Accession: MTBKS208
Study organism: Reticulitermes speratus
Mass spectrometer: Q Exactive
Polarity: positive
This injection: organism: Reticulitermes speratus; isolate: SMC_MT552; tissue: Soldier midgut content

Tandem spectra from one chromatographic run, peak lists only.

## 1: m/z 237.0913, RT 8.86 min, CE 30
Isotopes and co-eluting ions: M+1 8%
(97.008 31)
(106.993 47)
(111.024 11)
(111.985 13)
(125.003 100)
(130.979 11)
(134.987 36)
(152.998 86)
(167.050 19)
(195.045 13)

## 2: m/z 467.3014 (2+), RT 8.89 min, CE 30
(73.029 8)
(80.055 11)
(87.045 13)
(89.061 100)
(102.068 11)
(124.081 11)
(133.086 78)
(149.117 9)
(177.112 26)
(221.139 7)

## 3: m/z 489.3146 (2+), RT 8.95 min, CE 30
(73.029 11)
(80.055 13)
(87.045 12)
(89.061 100)
(102.068 12)
(124.081 8)
(133.086 82)
(155.099 10)
(177.112 23)
(221.139 8)

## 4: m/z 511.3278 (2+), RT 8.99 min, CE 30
(87.045 12)
(89.061 100)
(91.591 9)
(133.086 83)
(175.097 7)
(177.113 24)
(260.708 6)
(341.369 8)
(361.228 6)
(846.189 6)

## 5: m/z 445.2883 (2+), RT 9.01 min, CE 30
(73.029 11)
(80.055 13)
(87.045 17)
(89.061 100)
(91.595 11)
(102.068 19)
(124.081 6)
(133.086 77)
(155.099 6)
(177.112 24)

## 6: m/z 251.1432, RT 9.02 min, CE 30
(57.071 7)
(59.050 30)
(78.998 9)
(97.008 37)
(101.060 9)
(106.993 41)
(125.003 100)
(167.048 22)
(209.102 6)
(222.961 8)

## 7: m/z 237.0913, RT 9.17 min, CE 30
(97.008 34)
(106.993 48)
(111.024 12)
(111.985 13)
(125.003 100)
(130.979 13)
(134.987 29)
(152.998 79)
(167.050 17)
(177.034 11)

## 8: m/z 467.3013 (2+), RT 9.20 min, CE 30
(73.029 12)
(80.055 11)
(87.045 11)
(89.061 100)
(102.068 15)
(124.081 7)
(133.086 85)
(149.118 7)
(155.100 10)
(177.113 27)

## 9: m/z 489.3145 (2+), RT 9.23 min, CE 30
(73.029 9)
(80.055 10)
(87.045 15)
(89.061 100)
(102.068 9)
(133.086 88)
(149.118 7)
(155.100 7)
(177.113 29)
(221.138 7)

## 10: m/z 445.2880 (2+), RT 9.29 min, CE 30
(73.029 9)
(80.055 10)
(87.045 9)
(89.060 100)
(102.068 9)
(124.081 10)
(133.086 60)
(155.099 9)
(177.113 30)
(221.139 7)

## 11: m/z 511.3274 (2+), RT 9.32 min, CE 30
(73.029 12)
(80.055 8)
(87.045 9)
(89.061 100)
(91.593 14)
(124.081 8)
(133.086 67)
(155.100 11)
(177.112 23)
(384.369 7)

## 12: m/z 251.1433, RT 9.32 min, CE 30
(57.071 6)
(59.050 40)
(64.017 7)
(97.008 34)
(101.061 11)
(106.993 51)
(125.003 100)
(149.024 6)
(167.049 21)
(222.962 7)

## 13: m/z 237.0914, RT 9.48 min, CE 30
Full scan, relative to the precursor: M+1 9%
(97.008 35)
(106.993 55)
(111.985 14)
(125.003 100)
(134.987 35)
(152.998 81)
(156.011 10)
(167.049 19)
(177.034 15)
(195.044 12)

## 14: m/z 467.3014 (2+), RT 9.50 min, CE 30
(73.029 12)
(80.055 13)
(87.045 14)
(89.061 100)
(102.068 14)
(124.081 9)
(133.086 73)
(149.118 8)
(155.099 10)
(177.113 23)

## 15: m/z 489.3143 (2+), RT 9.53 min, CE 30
(73.029 11)
(80.055 11)
(87.045 12)
(89.060 100)
(102.068 7)
(124.081 8)
(133.086 85)
(149.118 8)
(155.099 7)
(177.112 26)

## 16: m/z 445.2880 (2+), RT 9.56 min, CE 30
(73.029 12)
(80.055 13)
(87.045 14)
(89.061 100)
(91.593 13)
(102.068 14)
(124.081 15)
(133.086 92)
(155.100 10)
(177.112 25)

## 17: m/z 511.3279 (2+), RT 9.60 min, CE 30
(80.056 6)
(87.045 16)
(89.061 100)
(91.595 22)
(102.068 14)
(133.086 69)
(177.113 27)
(200.173 6)
(418.861 8)
(971.663 7)

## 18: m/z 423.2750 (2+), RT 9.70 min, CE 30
(89.061 100)
(90.978 25)
(91.593 25)
(133.086 71)
(169.439 12)
(177.113 38)
(263.781 13)
(348.212 12)
(348.902 12)
(756.716 16)

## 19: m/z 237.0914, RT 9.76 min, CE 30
(97.008 31)
(106.993 45)
(111.024 13)
(111.985 10)
(125.003 100)
(130.979 11)
(134.987 34)
(152.998 80)
(167.050 19)
(177.034 15)

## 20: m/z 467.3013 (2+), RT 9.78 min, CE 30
(73.029 10)
(80.055 12)
(87.045 13)
(89.061 100)
(102.068 15)
(124.081 10)
(131.071 6)
(133.086 71)
(155.099 6)
(177.113 26)

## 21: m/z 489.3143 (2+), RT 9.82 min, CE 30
(73.029 9)
(80.055 11)
(87.045 12)
(89.061 100)
(102.068 12)
(124.081 7)
(131.071 7)
(133.086 71)
(155.100 7)
(177.112 27)

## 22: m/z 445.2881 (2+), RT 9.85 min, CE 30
(73.029 11)
(80.056 7)
(87.045 13)
(89.061 100)
(91.590 8)
(102.068 12)
(124.081 10)
(133.086 68)
(155.100 10)
(177.113 31)

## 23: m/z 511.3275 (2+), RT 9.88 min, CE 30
(73.029 9)
(87.045 14)
(89.060 100)
(91.595 9)
(98.247 8)
(102.068 11)
(124.081 10)
(133.086 88)
(134.089 10)
(177.112 28)

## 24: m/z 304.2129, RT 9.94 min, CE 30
(69.071 29)
(71.050 2)
(111.117 100)
(112.121 8)
(199.170 7)

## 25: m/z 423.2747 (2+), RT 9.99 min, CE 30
(69.071 11)
(80.055 12)
(85.029 91)
(89.060 100)
(91.592 20)
(102.068 13)
(133.086 64)
(177.112 25)
(225.529 10)
(621.657 11)

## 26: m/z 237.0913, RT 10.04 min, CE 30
(97.008 35)
(106.993 46)
(111.985 11)
(125.003 100)
(130.980 10)
(134.987 34)
(152.998 81)
(167.050 19)
(177.034 14)
(195.044 12)

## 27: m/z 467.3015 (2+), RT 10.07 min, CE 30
(73.029 9)
(80.055 11)
(87.045 13)
(89.061 100)
(102.068 16)
(124.081 8)
(133.086 79)
(146.094 6)
(155.100 10)
(177.112 24)

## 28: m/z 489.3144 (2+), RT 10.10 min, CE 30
(73.029 11)
(80.055 9)
(87.045 16)
(89.061 100)
(102.068 16)
(124.081 10)
(133.086 92)
(134.090 8)
(155.099 10)
(177.113 27)

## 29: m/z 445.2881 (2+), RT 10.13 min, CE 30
(73.029 13)
(80.055 10)
(87.045 8)
(89.061 100)
(91.594 13)
(102.068 10)
(124.081 12)
(133.086 78)
(155.100 10)
(177.112 30)

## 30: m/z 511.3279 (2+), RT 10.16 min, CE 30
(87.045 16)
(89.060 100)
(90.064 7)
(91.590 15)
(91.596 10)
(102.068 13)
(133.086 73)
(177.112 25)
(199.126 10)
(789.992 8)

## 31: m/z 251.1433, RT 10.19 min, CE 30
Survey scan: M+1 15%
(57.071 5)
(59.050 28)
(78.998 12)
(97.008 29)
(101.060 10)
(106.993 36)
(125.003 100)
(139.055 5)
(167.049 26)
(222.962 10)

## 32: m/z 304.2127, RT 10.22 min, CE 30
(69.071 29)
(111.117 100)
(112.121 8)
(199.170 7)

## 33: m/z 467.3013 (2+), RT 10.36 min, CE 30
(73.029 10)
(80.055 10)
(87.045 14)
(89.061 100)
(102.068 13)
(133.086 82)
(134.090 6)
(155.099 8)
(177.113 25)
(221.138 6)

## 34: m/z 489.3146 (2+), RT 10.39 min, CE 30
(80.055 13)
(87.045 11)
(89.061 100)
(102.068 15)
(124.081 9)
(133.086 70)
(149.118 8)
(155.099 7)
(177.113 27)
(221.139 7)

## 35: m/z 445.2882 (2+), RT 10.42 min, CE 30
(73.029 10)
(80.055 18)
(87.045 10)
(89.061 100)
(91.591 8)
(102.068 14)
(124.081 8)
(131.070 6)
(133.086 68)
(177.113 29)

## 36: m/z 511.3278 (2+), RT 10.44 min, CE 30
(73.029 8)
(87.045 12)
(89.061 100)
(91.591 9)
(101.803 6)
(102.068 9)
(124.081 7)
(133.086 69)
(177.112 28)
(752.178 6)

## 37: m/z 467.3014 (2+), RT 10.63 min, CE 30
(73.029 12)
(80.055 11)
(87.045 15)
(89.061 100)
(102.068 19)
(124.081 7)
(131.071 7)
(133.086 83)
(134.090 6)
(177.113 32)

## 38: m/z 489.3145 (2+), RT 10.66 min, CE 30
(73.029 8)
(80.055 10)
(87.045 12)
(89.061 100)
(91.592 8)
(102.068 12)
(124.081 7)
(133.086 77)
(177.113 33)
(199.126 8)

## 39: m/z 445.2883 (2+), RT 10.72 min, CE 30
(73.029 10)
(80.055 12)
(87.045 10)
(89.061 100)
(102.068 13)
(124.081 9)
(133.086 78)
(149.117 8)
(177.112 27)
(221.138 8)

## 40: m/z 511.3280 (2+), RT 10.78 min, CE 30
(73.029 14)
(80.055 9)
(87.045 18)
(89.061 100)
(91.595 19)
(102.068 11)
(107.071 7)
(131.070 9)
(133.086 97)
(177.112 23)

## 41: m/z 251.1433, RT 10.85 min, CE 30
(59.050 24)
(78.998 10)
(97.008 37)
(101.060 10)
(106.993 42)
(125.003 100)
(149.039 8)
(167.051 24)
(209.100 8)
(222.961 8)

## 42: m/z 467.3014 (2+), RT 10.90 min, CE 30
(73.029 13)
(80.055 14)
(87.045 15)
(89.061 100)
(91.593 9)
(102.068 17)
(124.081 11)
(133.086 85)
(155.099 8)
(177.113 28)

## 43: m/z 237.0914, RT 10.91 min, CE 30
(97.008 32)
(106.993 51)
(111.024 10)
(111.985 14)
(125.003 100)
(134.987 36)
(152.998 86)
(167.050 20)
(177.034 15)
(195.045 14)

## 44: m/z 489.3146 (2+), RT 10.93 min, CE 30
(73.029 8)
(80.055 14)
(87.045 14)
(89.061 100)
(102.068 11)
(133.086 73)
(149.118 9)
(155.099 7)
(177.113 29)
(221.139 7)

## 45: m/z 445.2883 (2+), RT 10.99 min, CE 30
(73.029 12)
(80.055 11)
(87.045 15)
(89.061 100)
(102.068 11)
(124.081 13)
(133.086 86)
(149.118 9)
(177.113 24)
(199.126 8)

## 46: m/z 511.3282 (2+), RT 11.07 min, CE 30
(73.029 9)
(87.045 20)
(89.061 92)
(91.593 15)
(133.086 100)
(155.101 7)
(177.113 24)
(223.263 6)
(366.760 6)
(520.728 7)

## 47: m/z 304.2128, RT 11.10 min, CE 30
(69.071 29)
(71.050 2)
(111.117 100)
(112.121 7)
(199.170 7)

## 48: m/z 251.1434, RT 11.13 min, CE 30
(59.050 32)
(78.998 6)
(97.008 37)
(101.060 13)
(101.097 8)
(106.993 39)
(125.003 100)
(167.049 25)
(209.099 8)
(222.963 9)

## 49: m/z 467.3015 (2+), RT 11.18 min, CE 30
(73.029 8)
(80.055 11)
(87.045 11)
(89.061 100)
(91.592 7)
(102.068 12)
(124.081 11)
(133.086 80)
(177.112 24)
(327.254 11)

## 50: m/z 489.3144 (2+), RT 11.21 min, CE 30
(73.029 9)
(80.055 9)
(87.045 15)
(89.061 100)
(102.068 15)
(133.086 70)
(149.118 7)
(177.112 34)
(199.126 7)
(221.139 9)

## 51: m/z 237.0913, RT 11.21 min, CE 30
(97.008 35)
(106.993 55)
(111.024 14)
(111.985 16)
(125.003 100)
(134.987 33)
(152.998 74)
(167.050 16)
(174.022 11)
(177.034 12)

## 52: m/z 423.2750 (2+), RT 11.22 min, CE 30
(81.670 10)
(87.045 10)
(89.061 100)
(90.977 13)
(91.594 35)
(112.886 11)
(127.113 11)
(133.086 68)
(177.113 16)
(462.134 11)

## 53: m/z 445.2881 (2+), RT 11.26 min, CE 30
(73.029 11)
(80.055 9)
(87.045 12)
(89.061 100)
(91.593 10)
(102.068 16)
(124.081 13)
(133.086 77)
(155.099 7)
(177.113 25)

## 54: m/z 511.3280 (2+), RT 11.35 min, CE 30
(73.029 8)
(80.055 13)
(87.045 18)
(89.061 100)
(91.594 25)
(102.068 8)
(133.086 90)
(177.113 26)
(221.137 9)
(369.355 7)

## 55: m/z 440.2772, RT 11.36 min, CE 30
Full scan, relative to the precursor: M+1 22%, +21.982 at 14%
(57.035 52)
(62.982 44)
(71.086 92)
(72.919 46)
(85.102 100)
(191.007 49)
(310.772 52)

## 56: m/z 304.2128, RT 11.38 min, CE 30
(69.071 29)
(111.117 100)
(112.121 8)
(199.170 7)

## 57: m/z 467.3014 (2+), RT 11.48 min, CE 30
(73.029 8)
(80.055 8)
(87.045 11)
(89.061 100)
(91.595 7)
(102.068 11)
(124.081 10)
(133.086 83)
(177.112 24)
(327.254 8)

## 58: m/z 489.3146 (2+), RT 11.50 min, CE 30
(73.029 10)
(80.055 18)
(87.045 21)
(89.061 100)
(102.068 16)
(124.081 7)
(133.086 88)
(149.117 8)
(177.113 32)
(221.138 8)

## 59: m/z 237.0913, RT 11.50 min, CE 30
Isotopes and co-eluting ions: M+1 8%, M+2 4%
(97.008 35)
(106.993 49)
(111.024 13)
(111.985 13)
(125.003 100)
(130.979 13)
(134.987 29)
(152.998 75)
(167.050 20)
(177.034 12)

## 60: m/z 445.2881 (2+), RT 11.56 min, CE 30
(73.029 9)
(80.055 12)
(87.045 14)
(89.061 100)
(91.593 8)
(102.068 11)
(133.086 79)
(134.089 7)
(155.099 9)
(177.112 22)

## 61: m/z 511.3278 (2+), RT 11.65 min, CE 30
(80.055 16)
(87.045 8)
(89.060 100)
(91.591 17)
(102.068 7)
(133.086 78)
(149.118 10)
(177.113 26)
(204.564 7)
(392.773 8)

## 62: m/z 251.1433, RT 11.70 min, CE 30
(59.050 28)
(78.998 8)
(97.008 34)
(101.060 11)
(106.993 44)
(125.003 100)
(149.040 8)
(167.049 21)
(209.100 10)
(222.962 8)

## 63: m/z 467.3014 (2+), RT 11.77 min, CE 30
(73.029 9)
(80.055 10)
(87.045 14)
(89.061 100)
(102.068 15)
(124.081 8)
(133.086 93)
(155.100 8)
(177.113 25)
(221.139 9)

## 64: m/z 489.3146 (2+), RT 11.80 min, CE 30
(73.029 6)
(80.055 12)
(87.045 13)
(89.061 100)
(102.068 11)
(124.081 9)
(133.086 67)
(149.118 12)
(155.099 9)
(177.113 28)

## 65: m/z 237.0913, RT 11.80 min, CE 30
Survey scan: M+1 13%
(97.008 43)
(106.993 57)
(111.024 17)
(111.985 16)
(125.003 100)
(134.987 37)
(152.998 89)
(167.050 19)
(174.021 12)
(177.034 15)

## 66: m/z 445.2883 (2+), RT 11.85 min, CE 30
(73.029 7)
(80.055 13)
(87.045 12)
(89.061 100)
(91.593 6)
(102.068 11)
(124.081 7)
(133.086 80)
(177.112 28)
(221.139 6)

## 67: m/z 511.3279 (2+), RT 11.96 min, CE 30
(80.055 10)
(87.044 19)
(89.061 100)
(91.591 20)
(102.069 10)
(133.086 74)
(177.113 24)
(221.137 8)
(815.309 9)
(996.952 8)

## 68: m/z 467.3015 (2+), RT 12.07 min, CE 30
(73.029 9)
(80.055 11)
(87.045 13)
(89.061 100)
(102.068 14)
(133.086 85)
(134.090 7)
(146.094 7)
(149.117 8)
(177.113 32)

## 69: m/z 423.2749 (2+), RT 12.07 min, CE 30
(80.056 16)
(89.061 100)
(90.977 24)
(91.591 21)
(91.597 18)
(102.069 15)
(103.039 18)
(133.086 64)
(177.113 39)
(672.862 12)

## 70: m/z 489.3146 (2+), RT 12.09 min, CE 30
(73.029 13)
(87.045 15)
(89.061 100)
(102.068 13)
(107.071 8)
(124.081 9)
(133.086 83)
(149.118 10)
(177.113 31)
(221.139 8)

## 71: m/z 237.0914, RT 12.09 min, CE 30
(97.008 37)
(106.993 54)
(111.024 11)
(111.985 14)
(125.003 100)
(134.987 33)
(152.998 77)
(167.050 19)
(174.021 12)
(195.045 11)

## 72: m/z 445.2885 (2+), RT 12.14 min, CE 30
(73.029 15)
(80.055 15)
(87.044 17)
(89.061 100)
(91.593 10)
(102.068 13)
(124.081 9)
(131.071 8)
(133.086 81)
(177.112 32)

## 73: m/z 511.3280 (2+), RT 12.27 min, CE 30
(73.029 9)
(80.055 11)
(87.045 15)
(89.061 100)
(91.591 17)
(91.597 13)
(102.068 13)
(133.086 89)
(155.099 9)
(177.113 25)

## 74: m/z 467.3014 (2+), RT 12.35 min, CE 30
(73.029 8)
(80.055 9)
(87.045 14)
(89.061 100)
(102.068 10)
(124.081 12)
(133.086 76)
(155.100 10)
(177.112 26)
(221.139 7)

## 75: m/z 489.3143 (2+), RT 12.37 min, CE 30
(73.029 11)
(80.055 9)
(87.045 19)
(89.061 100)
(102.068 11)
(124.081 9)
(133.086 87)
(146.094 7)
(177.112 23)
(221.138 8)

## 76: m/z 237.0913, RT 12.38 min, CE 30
(97.008 37)
(106.993 54)
(111.024 13)
(111.985 14)
(125.003 100)
(130.979 12)
(134.987 41)
(152.998 79)
(167.050 17)
(177.035 14)

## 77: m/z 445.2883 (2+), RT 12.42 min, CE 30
(80.055 8)
(87.045 16)
(89.061 100)
(91.591 8)
(102.068 15)
(124.081 10)
(133.086 82)
(149.117 9)
(155.099 13)
(177.112 23)

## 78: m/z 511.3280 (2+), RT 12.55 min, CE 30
(73.029 11)
(80.055 17)
(87.045 16)
(89.060 100)
(91.590 16)
(91.595 19)
(102.068 10)
(133.086 83)
(177.112 35)
(622.472 10)

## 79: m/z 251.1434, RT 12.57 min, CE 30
(57.071 6)
(59.050 29)
(78.998 6)
(97.008 31)
(101.061 7)
(106.993 45)
(125.003 100)
(149.039 7)
(167.049 24)
(222.962 7)

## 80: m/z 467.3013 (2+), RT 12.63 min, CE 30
(73.029 12)
(80.055 11)
(87.045 13)
(89.060 100)
(91.593 11)
(102.068 10)
(124.081 7)
(133.086 86)
(149.117 7)
(177.113 24)

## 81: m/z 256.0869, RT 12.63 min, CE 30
(128.951 100)
(130.979 36)
(131.974 44)
(145.966 33)
(146.961 26)
(156.011 39)
(163.074 29)
(163.977 58)
(174.021 68)
(186.992 36)

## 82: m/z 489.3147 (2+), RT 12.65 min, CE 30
(73.029 8)
(80.055 8)
(87.045 19)
(89.061 100)
(91.592 7)
(102.068 12)
(124.081 9)
(133.086 81)
(149.118 9)
(177.113 21)

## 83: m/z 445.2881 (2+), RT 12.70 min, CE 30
(73.029 14)
(80.055 13)
(87.045 14)
(89.061 100)
(91.594 9)
(102.068 11)
(124.081 6)
(133.086 84)
(155.099 10)
(177.113 25)

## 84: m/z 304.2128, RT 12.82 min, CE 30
(69.071 28)
(71.050 2)
(111.117 100)
(112.121 7)
(199.170 7)

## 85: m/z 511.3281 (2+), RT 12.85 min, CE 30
(73.029 8)
(80.055 15)
(87.045 11)
(89.061 100)
(91.593 18)
(124.081 13)
(133.086 75)
(149.117 11)
(177.112 16)
(669.805 8)

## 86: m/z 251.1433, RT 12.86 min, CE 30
(59.050 27)
(78.998 8)
(97.008 33)
(101.060 7)
(101.097 5)
(106.993 37)
(125.003 100)
(167.051 20)
(209.100 8)
(222.962 5)

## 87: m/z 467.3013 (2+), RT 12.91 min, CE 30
(73.029 10)
(80.055 9)
(87.045 11)
(89.061 100)
(91.594 9)
(102.068 12)
(124.081 13)
(133.086 68)
(177.112 27)
(199.126 7)

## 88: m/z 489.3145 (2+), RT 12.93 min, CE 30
(73.029 9)
(80.055 10)
(87.045 12)
(89.061 100)
(91.593 7)
(102.068 15)
(124.081 9)
(133.086 93)
(177.112 32)
(221.139 7)

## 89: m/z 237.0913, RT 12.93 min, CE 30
(97.008 39)
(106.993 57)
(111.024 13)
(111.985 15)
(125.003 100)
(134.987 38)
(152.998 80)
(167.050 22)
(177.034 13)
(195.045 14)

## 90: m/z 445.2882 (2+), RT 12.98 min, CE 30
(73.029 11)
(80.055 19)
(87.045 13)
(89.060 100)
(102.068 14)
(124.081 10)
(133.086 75)
(155.100 8)
(177.113 26)
(221.139 8)

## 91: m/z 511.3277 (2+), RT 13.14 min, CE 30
(73.029 12)
(80.055 13)
(87.045 19)
(89.061 100)
(91.593 16)
(102.068 11)
(133.086 88)
(177.113 27)
(340.766 7)
(958.357 7)

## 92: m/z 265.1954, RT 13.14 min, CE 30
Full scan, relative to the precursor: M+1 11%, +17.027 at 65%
(78.998 12)
(84.960 30)
(90.977 13)
(97.008 100)
(127.073 63)
(139.055 29)
(139.073 62)
(163.028 19)
(181.101 11)
(225.103 10)

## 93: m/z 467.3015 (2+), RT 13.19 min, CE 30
(73.029 10)
(80.055 13)
(87.045 12)
(89.061 100)
(90.064 6)
(102.068 9)
(133.086 77)
(155.100 7)
(177.112 28)
(221.138 7)

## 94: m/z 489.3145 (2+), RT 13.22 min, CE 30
(73.029 8)
(80.055 11)
(87.045 13)
(89.061 100)
(102.068 10)
(133.086 86)
(149.117 9)
(155.100 10)
(177.113 28)
(221.139 9)

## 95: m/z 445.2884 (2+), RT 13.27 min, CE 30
(73.029 10)
(87.045 14)
(89.061 100)
(91.593 8)
(102.068 10)
(124.081 8)
(133.086 83)
(155.099 7)
(177.113 27)
(221.138 7)

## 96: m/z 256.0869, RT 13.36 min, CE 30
(128.951 100)
(130.979 53)
(131.974 49)
(145.966 41)
(146.961 42)
(156.010 52)
(163.977 36)
(174.021 74)
(186.992 49)
(197.154 22)

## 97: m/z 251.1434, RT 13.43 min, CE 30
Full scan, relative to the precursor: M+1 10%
(59.050 28)
(78.998 7)
(97.008 34)
(101.060 7)
(106.993 41)
(125.003 100)
(149.024 7)
(167.049 20)
(209.099 8)
(222.962 7)

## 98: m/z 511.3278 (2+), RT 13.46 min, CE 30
(73.029 9)
(80.055 10)
(87.045 15)
(89.061 100)
(91.590 10)
(91.595 14)
(102.068 13)
(133.086 86)
(146.094 9)
(177.112 30)

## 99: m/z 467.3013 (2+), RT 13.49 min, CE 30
(73.029 11)
(80.055 14)
(87.045 12)
(89.061 100)
(90.064 5)
(91.594 7)
(102.068 14)
(133.086 75)
(149.118 5)
(177.113 24)

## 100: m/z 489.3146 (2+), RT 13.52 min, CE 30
(80.055 10)
(87.045 11)
(89.061 100)
(90.064 9)
(102.068 8)
(124.081 10)
(133.086 88)
(149.118 9)
(177.113 28)
(221.138 8)

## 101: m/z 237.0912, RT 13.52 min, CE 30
(97.008 38)
(106.993 54)
(111.985 14)
(125.003 100)
(134.987 32)
(149.024 11)
(152.998 75)
(167.050 16)
(179.144 12)
(195.044 14)

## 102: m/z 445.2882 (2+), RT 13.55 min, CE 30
(73.029 8)
(80.055 10)
(87.045 10)
(89.061 100)
(91.595 8)
(102.068 14)
(133.086 66)
(149.118 9)
(155.100 7)
(177.112 20)

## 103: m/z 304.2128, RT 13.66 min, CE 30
(69.071 29)
(71.050 2)
(111.117 100)
(112.121 8)
(199.170 7)

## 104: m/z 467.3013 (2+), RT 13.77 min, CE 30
(73.029 9)
(80.056 12)
(87.045 13)
(89.061 100)
(91.595 7)
(102.068 13)
(124.081 8)
(133.086 70)
(177.113 30)
(221.139 7)

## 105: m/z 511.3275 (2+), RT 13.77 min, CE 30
(73.029 12)
(80.055 20)
(87.045 22)
(89.061 98)
(91.594 14)
(102.068 19)
(124.081 9)
(133.086 100)
(177.112 33)
(221.138 9)

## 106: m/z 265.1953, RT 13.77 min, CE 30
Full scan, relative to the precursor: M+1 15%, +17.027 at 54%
(59.050 14)
(84.961 26)
(90.977 10)
(97.008 100)
(127.073 48)
(139.055 18)
(139.073 50)
(149.023 8)
(163.028 15)
(225.103 10)

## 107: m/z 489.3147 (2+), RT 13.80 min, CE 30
(73.029 9)
(80.055 7)
(87.045 12)
(89.061 100)
(91.590 6)
(102.068 9)
(124.081 8)
(133.086 73)
(177.113 21)
(765.837 5)

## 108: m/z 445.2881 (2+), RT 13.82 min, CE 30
(73.029 14)
(80.055 11)
(87.045 11)
(89.061 100)
(102.068 15)
(124.082 8)
(131.071 8)
(133.086 82)
(155.099 11)
(177.112 24)

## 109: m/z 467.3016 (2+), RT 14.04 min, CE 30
(73.029 8)
(80.055 13)
(87.045 16)
(89.061 100)
(102.068 13)
(124.081 10)
(133.086 81)
(155.099 6)
(177.112 24)
(199.126 8)

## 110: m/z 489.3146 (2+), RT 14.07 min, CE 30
(73.029 10)
(80.055 11)
(87.045 15)
(89.060 100)
(91.590 8)
(102.068 14)
(133.086 86)
(134.089 8)
(177.113 28)
(221.139 6)

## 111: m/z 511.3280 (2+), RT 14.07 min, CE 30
(73.029 10)
(80.055 11)
(87.045 17)
(89.061 100)
(91.591 13)
(91.597 11)
(133.086 69)
(177.112 28)
(184.073 27)
(221.139 13)

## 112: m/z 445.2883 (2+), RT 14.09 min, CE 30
(73.029 13)
(80.055 15)
(87.045 11)
(89.061 100)
(91.591 9)
(102.068 11)
(124.081 14)
(133.086 70)
(155.099 8)
(177.112 26)

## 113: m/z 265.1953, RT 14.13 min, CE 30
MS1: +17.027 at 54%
(59.050 8)
(84.960 27)
(97.008 100)
(127.073 69)
(139.056 23)
(139.073 66)
(145.017 8)
(149.024 12)
(163.029 15)
(225.102 9)

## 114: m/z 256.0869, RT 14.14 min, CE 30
(128.951 100)
(130.980 42)
(131.974 55)
(145.966 22)
(146.961 58)
(148.989 31)
(163.977 71)
(174.021 56)
(186.993 53)
(239.149 51)

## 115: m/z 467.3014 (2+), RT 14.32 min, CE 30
(73.029 11)
(80.055 12)
(87.045 15)
(89.061 100)
(102.068 12)
(124.081 8)
(133.086 77)
(134.090 7)
(177.113 26)
(221.139 8)

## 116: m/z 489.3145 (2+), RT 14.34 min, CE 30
(73.029 12)
(80.055 17)
(87.045 16)
(89.061 100)
(91.595 12)
(102.068 18)
(107.071 7)
(133.086 91)
(149.118 8)
(177.112 24)

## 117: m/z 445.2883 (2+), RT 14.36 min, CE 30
(73.029 9)
(80.055 13)
(87.045 13)
(89.061 100)
(91.593 16)
(102.068 11)
(124.081 14)
(133.086 79)
(155.099 8)
(177.112 28)

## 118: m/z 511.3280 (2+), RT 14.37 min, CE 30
(87.044 18)
(89.060 100)
(91.593 26)
(102.068 9)
(124.081 9)
(133.086 69)
(149.117 8)
(177.112 33)
(184.073 13)
(744.255 7)
